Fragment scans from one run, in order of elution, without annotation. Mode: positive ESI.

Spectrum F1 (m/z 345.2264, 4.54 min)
345.224=100.0
197.117=9.8
305.084=8.6
293.215=8.4
193.126=8.3
242.140=8.1
125.099=8.0
145.062=7.9
260.071=7.8
309.208=7.8
185.113=7.6
342.133=7.6
127.112=7.3
325.129=7.3

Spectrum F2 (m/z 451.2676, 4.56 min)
451.266=100.0
449.255=70.2
245.139=44.5
415.232=44.2
227.130=43.7
171.099=22.8
351.211=17.3
416.237=17.0
183.098=16.7
434.297=16.6
280.144=16.1
309.172=15.4
338.202=14.0
433.246=13.6

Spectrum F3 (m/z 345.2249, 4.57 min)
345.224=100.0
328.247=10.7
329.200=8.1
171.101=7.2
165.128=6.8
174.143=6.8
251.932=6.8
328.205=6.3
208.112=6.2
258.094=5.9
108.090=5.8
150.105=5.7
280.232=5.7
327.187=5.6

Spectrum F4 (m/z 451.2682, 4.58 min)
451.263=100.0
227.130=81.4
449.248=43.7
415.235=38.1
245.140=31.6
153.093=28.3
228.131=27.5
171.104=26.0
223.130=25.5
432.282=24.5
437.310=23.8
133.089=22.1
164.087=21.2
145.084=19.7

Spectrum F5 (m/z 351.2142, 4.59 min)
351.215=100.0
349.200=24.5
204.168=19.7
157.099=18.3
265.113=16.7
349.166=16.3
207.150=14.9
349.653=14.9
159.116=14.7
314.186=14.5
153.133=14.1
320.141=13.9
348.851=13.9
197.036=13.7

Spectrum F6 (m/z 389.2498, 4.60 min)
389.250=100.0
107.083=8.3
233.118=8.1
309.198=7.2
171.104=6.6
185.138=6.5
387.175=5.2
370.237=5.0
90.062=5.0
109.101=4.9
167.078=4.9
332.095=4.5
387.207=4.5
310.668=4.4

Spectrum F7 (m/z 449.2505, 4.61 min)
449.252=100.0
447.269=39.4
133.065=39.2
297.133=27.1
227.124=25.4
447.234=23.2
307.153=21.7
429.201=20.9
193.114=20.2
189.130=17.9
415.236=17.3
335.185=16.9
317.192=15.4
373.192=15.1

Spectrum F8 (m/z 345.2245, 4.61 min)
345.224=100.0
328.246=70.1
251.178=61.7
335.713=58.7
343.189=50.9
329.245=50.3
229.111=48.5
99.082=46.7
282.249=44.9
230.120=43.7
113.099=43.1
148.131=43.1
311.224=41.3
193.122=39.5

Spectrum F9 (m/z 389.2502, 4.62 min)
389.249=100.0
107.085=8.2
355.202=7.7
227.060=6.1
93.071=6.1
369.674=5.9
387.218=5.5
232.087=5.3
253.091=5.2
311.148=5.2
241.111=5.0
284.176=4.7
113.063=4.6
136.122=4.6

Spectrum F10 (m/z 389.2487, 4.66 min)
389.249=100.0
211.128=37.4
277.211=35.4
231.104=30.5
338.253=30.1
149.023=28.1
263.158=27.2
155.114=26.8
205.026=26.8
211.090=26.4
283.158=26.0
177.088=25.2
143.108=24.8
102.092=24.4

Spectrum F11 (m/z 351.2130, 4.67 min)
351.214=100.0
349.197=19.1
207.135=14.4
209.120=13.8
333.211=13.8
166.051=11.3
249.075=10.9
341.188=10.6
151.100=10.2
245.137=10.1
165.066=9.9
189.129=9.9
149.997=9.7
177.130=9.7

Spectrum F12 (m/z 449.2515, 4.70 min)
449.253=100.0
447.229=65.3
351.222=35.2
191.108=28.7
109.064=28.2
193.121=27.9
207.132=23.9
293.169=23.0
297.127=23.0
447.280=22.2
217.054=21.4
282.172=21.4
330.287=20.6
225.046=20.3

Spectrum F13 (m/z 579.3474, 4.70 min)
579.351=100.0
577.337=66.4
441.210=24.1
167.099=16.5
201.126=16.5
559.327=16.3
563.362=16.2
562.330=16.0
195.104=15.2
576.285=15.1
419.238=13.5
545.390=13.3
463.265=13.2
183.107=12.9

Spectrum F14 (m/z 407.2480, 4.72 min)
407.250=100.0
139.053=74.1
244.170=48.7
333.203=44.8
405.221=39.4
405.260=35.9
195.102=33.2
82.082=31.3
133.087=30.5
373.243=27.8
207.132=26.6
335.218=26.6
315.088=25.5
353.261=25.1

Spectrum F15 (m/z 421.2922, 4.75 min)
421.289=100.0
419.243=32.7
403.281=21.2
243.159=20.0
403.210=20.0
253.145=17.3
283.121=17.3
143.108=15.9
365.159=15.5
167.104=14.5
375.218=14.3
419.198=13.7
107.050=13.3
95.086=13.1

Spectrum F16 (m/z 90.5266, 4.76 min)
88.520=100.0
79.017=46.4
88.022=45.0

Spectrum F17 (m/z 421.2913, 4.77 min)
421.293=100.0
419.241=64.0
419.278=37.7
403.271=21.0
406.257=15.0
404.292=14.6
184.122=13.7
404.249=13.2
403.245=13.0
247.152=12.9
99.086=12.7
187.061=12.3
185.081=11.8
283.131=11.8

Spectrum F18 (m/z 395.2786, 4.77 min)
109.065=100.0
295.225=99.2
377.269=97.5
393.224=86.6
135.115=83.2
137.096=80.7
277.214=80.7
265.136=75.6
370.719=68.9
359.244=67.2
393.188=63.9
183.111=63.1
290.206=63.1
195.104=62.2

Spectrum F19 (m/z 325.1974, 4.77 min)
285.279=100.0
107.085=98.3
125.097=97.4
199.042=83.8
289.177=79.5
309.203=66.7
184.114=62.4
247.243=61.6
255.110=61.6
309.114=61.6
127.081=60.7
113.101=59.8
323.214=59.8
153.093=59.0

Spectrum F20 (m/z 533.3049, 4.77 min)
533.307=100.0
531.291=33.9
243.053=20.4
277.142=19.0
447.280=18.8
249.103=18.1
213.112=17.9
157.129=16.0
530.572=16.0
517.308=15.8
133.066=15.6
125.101=15.4
497.338=15.4
83.053=14.9

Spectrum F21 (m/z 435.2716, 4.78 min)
435.271=100.0
433.254=29.4
419.254=8.2
249.110=7.1
321.148=6.8
227.125=6.6
229.142=6.5
197.089=5.6
313.865=5.2
409.204=5.2
163.075=4.7
202.114=4.7
419.289=4.3
125.096=4.2

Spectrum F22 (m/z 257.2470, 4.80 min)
257.251=100.0
157.074=75.7
99.084=67.6
97.105=61.3
239.155=61.3
121.102=59.5
239.084=59.5
157.102=57.7
203.938=57.7
213.042=55.9
95.047=54.9
228.110=54.1
239.204=53.2
111.084=51.4

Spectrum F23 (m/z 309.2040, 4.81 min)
309.207=100.0
293.213=40.5
193.123=36.5
292.194=28.1
151.105=25.1
247.087=24.2
183.136=23.3
189.114=22.7
307.192=22.1
202.105=21.4
167.070=21.1
210.116=20.8
126.104=19.9
263.100=19.9

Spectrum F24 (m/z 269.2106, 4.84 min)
251.203=100.0
269.208=91.5
186.110=82.5
149.134=67.2
233.197=57.6
101.059=57.1
171.066=45.8
125.102=44.6
97.066=42.4
193.137=39.6
217.162=39.6
89.048=38.4
215.014=38.4
109.101=37.8

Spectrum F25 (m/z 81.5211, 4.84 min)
79.017=100.0

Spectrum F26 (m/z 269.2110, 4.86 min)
251.200=100.0
229.234=45.2
223.177=39.9
172.097=39.4
168.063=37.8
233.190=36.2
250.137=36.2
211.094=35.6
91.057=34.6
121.101=34.6
216.077=34.6
95.086=34.0
99.084=34.0
127.115=33.0

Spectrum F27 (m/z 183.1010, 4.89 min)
183.103=100.0
165.090=83.4
166.093=63.2
140.110=51.5
161.025=44.8
115.941=36.8
143.058=36.2
160.073=35.0
173.082=34.4
156.136=33.7
101.950=33.1
109.099=33.1
123.042=31.9
127.077=31.9

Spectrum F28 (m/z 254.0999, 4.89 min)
254.098=100.0
194.086=36.6
172.095=35.7
235.171=30.2
204.094=21.3
87.043=21.0
233.203=20.5
235.113=19.6
238.151=17.9
182.102=17.3
243.088=17.3
244.152=17.3
111.011=17.0
154.998=17.0

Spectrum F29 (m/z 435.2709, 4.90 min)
435.272=100.0
433.256=40.3
417.264=11.0
165.092=9.9
227.126=8.9
125.065=7.7
335.174=7.4
229.141=6.5
267.161=6.4
399.236=5.8
177.109=5.6
243.151=5.5
211.062=5.4
303.239=5.3

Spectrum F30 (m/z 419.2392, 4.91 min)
419.240=100.0
229.139=29.4
417.229=23.2
417.271=19.8
245.144=16.9
155.105=14.0
246.144=13.0
233.117=12.5
399.240=10.3
417.193=10.0
167.111=9.8
185.049=9.8
184.079=9.6
186.064=9.5

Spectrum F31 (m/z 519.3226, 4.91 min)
519.326=100.0
517.306=57.5
107.085=39.5
236.139=39.2
324.155=29.2
358.364=28.6
137.131=28.2
298.161=27.6
507.529=27.6
211.093=25.6
361.202=25.6
395.127=25.6
487.167=25.2
510.745=24.9

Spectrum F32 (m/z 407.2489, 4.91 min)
407.252=100.0
311.159=40.5
203.148=39.1
348.175=35.4
320.166=34.9
249.147=34.4
97.105=34.0
133.105=34.0
235.031=34.0
333.226=33.0
93.050=32.6
193.079=32.6
215.131=32.1
229.162=31.2

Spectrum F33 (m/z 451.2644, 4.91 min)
451.264=100.0
449.250=57.8
209.114=50.4
341.207=34.1
251.125=32.6
265.145=32.2
99.048=31.4
264.195=30.2
194.169=29.1
227.125=29.1
449.200=29.1
389.225=28.7
249.119=27.1
319.167=26.4

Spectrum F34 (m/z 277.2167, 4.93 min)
149.025=100.0
124.087=79.8
219.067=57.4
268.164=55.8
233.158=53.5
187.145=51.2
249.128=51.2
265.148=51.2
133.103=49.6
139.006=49.6
197.111=49.6
256.051=48.8
259.210=48.8
133.066=48.1

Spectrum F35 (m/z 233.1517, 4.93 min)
233.151=100.0
172.096=28.4
130.084=21.0
104.028=18.7
220.110=17.7
204.099=13.6
212.077=13.6
171.066=13.4
210.104=13.4
188.082=13.0
212.103=13.0
127.112=12.1
169.116=11.9
121.065=11.7

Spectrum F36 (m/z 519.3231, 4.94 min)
519.326=100.0
517.285=33.3
360.312=30.2
342.300=27.0
499.297=25.1
501.309=20.6
313.143=14.6
398.778=14.1
365.702=13.9
321.134=12.9
389.186=12.9
504.362=12.4
104.072=12.1
193.154=11.9

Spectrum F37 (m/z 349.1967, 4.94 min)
349.196=100.0
175.117=43.2
173.101=36.6
347.220=36.6
307.136=35.7
177.080=32.2
307.042=32.2
95.088=31.7
207.115=31.7
333.207=30.4
122.067=30.0
327.657=30.0
191.062=29.5
330.684=29.5

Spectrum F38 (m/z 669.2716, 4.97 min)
669.273=100.0
609.255=15.9
490.207=12.0
549.227=11.8
379.246=11.0
667.341=11.0
489.204=10.5
369.170=10.3
627.353=10.3
211.108=9.2
213.155=8.7
450.689=8.6
221.014=8.1
429.197=8.0

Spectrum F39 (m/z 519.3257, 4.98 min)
519.321=100.0
517.307=31.9
360.311=14.6
349.255=12.8
135.118=12.4
104.073=11.4
502.320=10.7
233.100=10.5
330.225=10.3
312.159=10.1
174.093=9.8
315.205=9.8
227.093=9.7
390.863=9.5

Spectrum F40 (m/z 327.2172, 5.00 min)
292.204=100.0
255.173=77.8
291.192=77.2
274.193=67.8
86.096=63.7
286.281=63.7
311.223=57.3
97.065=53.8
275.199=47.9
141.093=46.2
309.133=44.4
311.675=44.4
191.109=43.3
171.086=42.7

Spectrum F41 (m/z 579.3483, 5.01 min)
577.326=100.0
579.347=65.9
149.103=22.6
277.178=22.2
362.217=18.8
163.075=16.4
319.192=16.1
519.291=15.9
252.128=15.0
437.254=14.8
566.309=14.3
211.132=14.1
143.115=13.7
423.179=13.7

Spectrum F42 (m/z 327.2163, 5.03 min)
327.213=100.0
291.195=91.4
267.267=74.7
309.213=66.7
95.088=64.0
224.128=52.0
285.275=52.0
294.220=50.7
185.116=48.0
163.080=47.3
273.183=46.7
279.098=46.7
148.121=45.3
183.097=44.7

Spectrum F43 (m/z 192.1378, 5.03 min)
192.140=100.0
119.051=84.5
110.054=39.2
145.091=38.1
180.093=32.0
147.042=30.4
135.115=29.9
151.061=28.9
160.993=28.3
173.090=28.3
126.951=24.7
149.956=21.7
156.089=20.6
163.154=20.1

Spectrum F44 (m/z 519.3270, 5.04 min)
519.327=100.0
517.310=50.9
293.177=20.2
463.284=18.6
107.084=18.1
269.135=18.0
360.308=17.0
303.159=14.5
345.191=14.1
498.500=14.1
377.184=13.3
170.092=11.9
210.052=11.7
163.111=11.1

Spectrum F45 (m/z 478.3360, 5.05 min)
478.337=100.0
167.108=53.1
165.090=42.0
207.144=40.6
136.081=39.6
312.215=39.6
275.166=36.7
221.126=36.2
277.145=36.2
303.229=35.7
290.196=34.8
137.102=33.8
282.155=33.8
468.271=33.8

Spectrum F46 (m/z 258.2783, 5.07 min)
258.279=100.0
229.123=14.4
138.043=10.1
104.077=9.7
188.114=9.7
205.875=9.7
201.170=9.1
186.110=8.9
209.011=8.9
198.067=8.7
174.103=8.6
138.999=8.4
195.065=8.2
135.074=8.1

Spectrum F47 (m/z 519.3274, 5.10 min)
519.324=100.0
517.310=49.9
517.212=20.0
361.211=19.4
499.338=19.3
203.070=16.4
501.320=15.3
516.802=14.4
498.483=13.6
503.167=13.1
425.792=13.0
500.304=13.0
216.144=12.7
227.165=12.2

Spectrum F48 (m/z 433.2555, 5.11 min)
433.253=100.0
431.261=21.9
276.154=19.2
373.199=18.8
139.049=18.1
279.215=16.8
201.159=16.6
124.114=15.4
194.128=15.4
382.205=15.2
187.118=14.8
363.687=14.8
169.119=14.5
269.187=14.5

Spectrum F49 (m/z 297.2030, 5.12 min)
297.206=100.0
279.231=51.2
257.247=43.0
261.219=28.7
165.124=26.6
233.231=26.3
163.113=26.0
224.107=21.9
109.104=21.4
251.213=20.5
275.932=20.5
279.187=20.5
107.086=20.2
177.158=19.6

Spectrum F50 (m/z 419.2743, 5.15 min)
419.278=100.0
417.274=62.1
417.218=27.8
251.172=27.2
417.231=24.9
335.222=23.2
187.111=21.5
417.676=21.3
234.148=20.7
291.233=20.4
236.111=19.8
155.087=19.3
229.156=19.3
221.126=19.0

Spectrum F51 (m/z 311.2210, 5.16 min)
275.202=100.0
311.217=65.4
293.212=62.9
157.089=51.7
247.200=50.2
294.172=48.3
181.087=46.8
127.111=42.4
147.120=40.5
193.121=40.5
135.111=39.0
248.185=38.0
99.084=36.1
294.211=36.1

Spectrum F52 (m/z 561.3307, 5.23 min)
561.338=100.0
559.319=58.1
543.314=32.6
171.102=22.1
227.124=20.6
355.212=17.6
558.310=17.1
245.135=17.0
503.300=14.9
559.267=14.6
251.097=14.1
231.123=13.8
401.226=13.7
157.086=13.2

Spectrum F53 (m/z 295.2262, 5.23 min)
259.205=100.0
277.218=94.6
295.230=85.3
278.224=65.1
179.139=64.4
123.018=63.6
109.100=62.0
97.064=58.2
99.083=58.2
257.186=55.8
279.228=55.0
193.160=54.2
134.068=53.5
225.117=53.5

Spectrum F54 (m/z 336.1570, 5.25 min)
336.156=100.0
136.053=44.6
138.051=34.9
124.110=34.4
223.132=19.7
313.179=18.4
162.069=18.1
275.168=18.1
246.156=16.8
328.183=16.8
303.080=16.5
307.209=16.5
97.031=16.3
230.102=16.3

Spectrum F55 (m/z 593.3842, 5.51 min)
593.387=100.0
591.321=27.6
127.115=14.5
281.172=14.3
233.155=10.8
591.370=10.1
430.324=9.8
355.240=9.5
167.112=9.2
159.081=8.4
590.322=8.4
396.175=8.0
575.340=8.0
429.163=7.9

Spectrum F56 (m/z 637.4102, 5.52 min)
637.415=100.0
635.375=21.4
319.156=20.5
165.130=13.6
496.306=13.6
163.086=13.5
291.160=13.3
114.128=13.1
145.101=13.1
351.196=13.1
238.049=12.9
321.205=12.9
210.165=12.7
581.334=12.7

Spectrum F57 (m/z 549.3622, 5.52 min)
549.366=100.0
547.365=29.4
547.295=16.1
251.165=15.9
546.346=15.6
547.428=14.1
501.292=13.1
285.031=12.5
324.230=12.3
349.211=12.2
159.116=11.8
92.061=11.7
231.116=11.7
217.194=11.5

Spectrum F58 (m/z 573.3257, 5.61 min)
227.127=100.0
397.224=92.2
101.061=81.1
385.224=77.2
399.236=68.0
555.309=59.7
571.321=59.7
227.159=53.9
214.117=52.9
571.361=52.4
367.216=49.5
213.114=49.0
124.091=44.2
171.102=42.7

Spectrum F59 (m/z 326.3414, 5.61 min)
326.341=100.0
311.229=32.6
209.117=28.7
289.178=24.3
285.291=24.0
318.680=21.8
218.077=21.0
107.085=20.4
286.288=20.4
207.104=19.6
153.093=18.0
103.075=17.7
122.106=17.4
190.072=17.1

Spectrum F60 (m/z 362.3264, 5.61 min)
362.323=100.0
279.234=41.8
201.149=32.6
127.077=32.2
93.072=31.4
139.114=29.5
151.098=29.1
218.145=29.1
248.160=27.6
279.161=26.4
360.418=26.4
282.282=26.0
122.069=25.7
134.103=25.3

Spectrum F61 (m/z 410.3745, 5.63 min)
410.373=100.0
376.319=41.4
142.125=23.9
341.287=18.9
200.140=15.4
109.101=15.0
100.076=14.6
130.047=14.6
162.087=14.6
315.307=14.6
379.343=14.0
125.095=13.8
183.101=13.4
222.186=13.4

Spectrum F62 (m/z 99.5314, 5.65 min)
87.007=100.0
88.518=41.6
97.995=21.1

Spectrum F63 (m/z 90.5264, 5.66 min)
79.017=100.0
88.023=71.1
88.525=46.3
90.529=10.7

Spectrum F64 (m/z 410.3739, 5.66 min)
410.375=100.0
377.325=35.2
393.345=34.9
149.134=34.5
239.216=32.6
408.318=32.3
175.989=30.9
316.175=26.4
376.321=25.7
360.169=24.1
143.108=23.8
149.064=23.4
171.142=23.4
384.171=23.4

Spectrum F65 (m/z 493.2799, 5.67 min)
219.148=100.0
346.209=93.3
493.274=63.8
120.082=62.5
247.145=62.1
267.149=55.8
491.293=53.6
93.071=50.9
465.292=49.6
293.174=49.1
184.074=47.3
106.954=43.8
211.088=43.3
127.079=42.0

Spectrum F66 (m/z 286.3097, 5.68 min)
286.311=100.0
275.127=12.2
145.103=11.8
113.101=11.6
249.201=11.3
269.230=11.1
264.227=10.5
97.109=10.2
163.141=9.7
265.220=9.5
201.010=9.4
242.286=9.4
113.058=9.1
124.120=9.1

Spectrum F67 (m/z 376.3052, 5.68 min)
376.306=100.0
118.053=45.8
322.276=24.9
151.112=24.2
249.144=23.0
149.134=20.1
281.246=19.6
154.064=18.2
293.164=17.9
81.073=17.2
313.288=17.2
361.278=16.9
111.047=16.5
337.123=16.2

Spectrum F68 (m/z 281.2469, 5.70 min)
281.245=100.0
171.138=79.8
125.137=69.1
97.101=61.2
111.116=60.1
263.235=55.0
151.149=51.7
135.116=51.1
263.120=44.9
96.083=44.4
176.148=42.7
123.119=41.0
237.198=40.4
121.104=38.7

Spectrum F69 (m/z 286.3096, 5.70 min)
286.309=100.0
88.079=27.7
276.167=24.5
186.094=24.2
206.115=24.2
121.102=23.9
202.116=23.9
119.050=23.2
191.194=22.6
228.107=21.3
161.134=20.6
103.075=20.3
249.182=20.3
97.103=20.0

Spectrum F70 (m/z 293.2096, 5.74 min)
293.207=100.0
277.217=34.5
229.180=23.7
163.149=22.8
95.086=21.0
189.171=21.0
164.079=20.4
243.140=20.4
265.132=19.2
109.069=18.9
257.207=18.3
85.066=18.0
199.145=18.0
262.153=18.0

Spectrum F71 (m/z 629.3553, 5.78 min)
227.126=100.0
593.327=86.0
443.266=73.4
499.264=67.1
423.240=65.7
431.245=63.6
171.099=61.5
613.359=61.5
335.217=60.8
592.362=58.7
331.191=58.1
284.162=56.6
343.723=55.2
271.096=53.9

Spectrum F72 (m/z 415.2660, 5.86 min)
415.265=100.0
396.313=21.9
399.276=8.4
397.316=7.1
382.314=5.9
86.062=5.7
273.198=5.7
399.331=5.4
398.359=5.2
244.149=5.1
145.100=5.0
112.092=4.8
135.121=4.8
280.142=4.8

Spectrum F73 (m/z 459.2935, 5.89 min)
459.295=100.0
441.296=30.6
301.186=26.1
443.350=25.2
133.103=24.5
95.086=23.0
117.097=19.0
457.295=17.6
443.292=17.0
379.284=16.7
97.101=16.5
271.173=15.8
360.207=15.6
123.046=15.2

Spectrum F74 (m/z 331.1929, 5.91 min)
313.178=100.0
253.216=72.0
151.101=39.6
295.196=36.7
189.092=36.2
184.068=35.7
194.108=34.3
83.088=32.4
171.013=32.4
127.106=31.9
95.084=30.0
239.112=30.0
251.200=30.0
323.750=30.0

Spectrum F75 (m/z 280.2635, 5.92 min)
149.023=100.0
263.245=93.6
280.267=90.9
139.110=70.1
95.088=55.1
203.186=54.0
245.230=48.1
150.027=46.5
81.073=42.8
149.095=42.2
111.120=38.5
261.230=38.5
264.247=38.5
121.103=37.4

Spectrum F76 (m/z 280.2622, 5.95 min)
280.261=100.0
95.086=96.6
179.143=95.8
245.229=92.4
165.156=81.3
149.023=78.8
150.029=67.8
107.087=63.6
186.113=61.9
205.089=61.0
97.103=58.5
98.097=57.6
110.104=57.6
221.229=56.8

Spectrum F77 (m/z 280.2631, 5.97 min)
95.085=100.0
149.020=86.3
245.232=80.1
101.870=62.6
165.171=60.3
109.065=53.4
210.182=51.1
99.084=45.8
93.073=45.0
245.150=45.0
263.239=45.0
123.118=44.3
196.138=44.3
147.114=43.5

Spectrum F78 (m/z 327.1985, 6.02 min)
327.202=100.0
285.281=51.3
325.317=45.2
97.068=38.7
229.144=33.9
93.070=31.7
155.018=31.3
299.171=30.4
159.084=30.0
119.085=29.1
185.022=29.1
267.205=28.7
124.078=27.4
303.298=27.4

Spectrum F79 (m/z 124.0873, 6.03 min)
124.089=100.0
109.065=21.1
87.044=17.4

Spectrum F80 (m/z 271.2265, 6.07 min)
271.229=100.0
253.215=59.3
109.101=57.6
235.206=53.8
119.087=39.8
207.207=39.4
113.101=36.0
225.227=36.0
93.071=30.1
85.064=29.7
151.154=28.8
165.138=27.1
199.131=26.7
176.155=26.3

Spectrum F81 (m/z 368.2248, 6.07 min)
327.199=100.0
345.211=74.2
91.055=27.3
346.210=14.5
328.205=12.0
159.016=8.0
347.211=7.7
277.208=7.0
185.024=6.4
331.262=6.3
309.192=6.2
164.072=5.9
351.245=5.3
184.022=5.1

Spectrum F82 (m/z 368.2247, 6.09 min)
327.199=100.0
345.208=42.7
328.203=24.5
159.010=11.6
346.214=11.5
347.214=6.5
91.055=6.1
310.192=6.0
125.099=5.7
177.122=5.4
309.184=4.5
350.248=4.3
199.044=4.3
351.261=3.9

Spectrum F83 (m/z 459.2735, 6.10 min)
319.283=100.0
320.286=52.9
133.085=41.9
125.099=39.0
151.100=37.9
425.326=31.5
443.308=28.6
457.339=25.1
93.071=23.7
319.135=23.1
279.231=22.3
355.232=22.3
157.104=21.4
111.120=21.1

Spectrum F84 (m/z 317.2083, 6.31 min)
317.212=100.0
242.124=28.6
297.155=26.5
109.103=22.8
206.118=22.5
257.063=19.4
236.075=19.1
263.242=19.1
83.090=18.5
141.093=17.5
235.144=17.5
293.150=17.2
139.144=16.6
161.162=16.6

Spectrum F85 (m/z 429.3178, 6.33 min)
429.318=100.0
231.134=11.5
228.149=11.3
155.109=9.8
97.066=9.4
105.073=9.1
283.158=8.9
307.178=8.8
177.130=8.6
326.209=8.6
229.147=8.5
394.329=8.5
281.138=8.4
121.107=8.1

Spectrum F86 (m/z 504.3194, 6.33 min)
407.336=100.0
424.359=59.2
408.338=35.4
133.088=32.1
504.325=30.0
502.305=29.8
365.158=25.2
239.147=23.8
89.058=21.9
440.155=17.9
167.036=17.3
113.137=17.1
197.131=17.1
125.099=16.2

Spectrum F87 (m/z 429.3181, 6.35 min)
429.320=100.0
413.312=13.5
94.067=12.3
309.282=11.7
310.272=11.3
161.104=11.0
87.044=10.6
128.069=10.6
390.199=10.3
136.122=9.4
143.105=9.3
213.166=9.3
386.383=9.2
393.307=9.0

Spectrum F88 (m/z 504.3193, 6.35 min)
407.337=100.0
424.359=81.4
408.341=45.4
133.086=34.5
469.341=21.3
381.102=19.1
425.365=18.8
177.113=18.6
239.149=18.1
417.140=17.4
501.315=15.6
502.326=14.5
442.197=14.0
409.343=13.6

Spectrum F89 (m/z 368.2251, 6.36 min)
327.199=100.0
345.209=63.6
185.025=53.1
328.200=33.4
199.044=26.9
159.009=26.1
346.213=23.3
329.204=21.3
304.166=18.4
105.070=17.5
171.011=15.2
348.302=12.7
186.032=11.6
209.065=11.6

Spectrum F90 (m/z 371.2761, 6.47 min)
371.274=100.0
369.383=70.7
324.325=58.4
335.290=37.1
97.103=32.7
353.310=25.2
325.327=18.5
95.087=17.4
354.268=16.9
290.274=16.0
355.314=15.2
111.118=13.9
116.076=12.4
263.207=12.4

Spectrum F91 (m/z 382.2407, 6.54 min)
341.214=100.0
359.223=76.8
342.216=20.4
360.222=18.4
324.324=11.4
150.029=9.6
343.215=9.0
199.044=8.2
225.097=7.1
323.208=7.1
169.124=6.8
206.115=6.3
359.270=6.2
380.176=6.1

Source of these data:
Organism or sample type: Homo sapiens
Acquired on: maXis
Preparation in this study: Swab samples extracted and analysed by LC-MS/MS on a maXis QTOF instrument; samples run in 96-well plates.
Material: skin of right hand
Study: Amazon skin and environmental samples
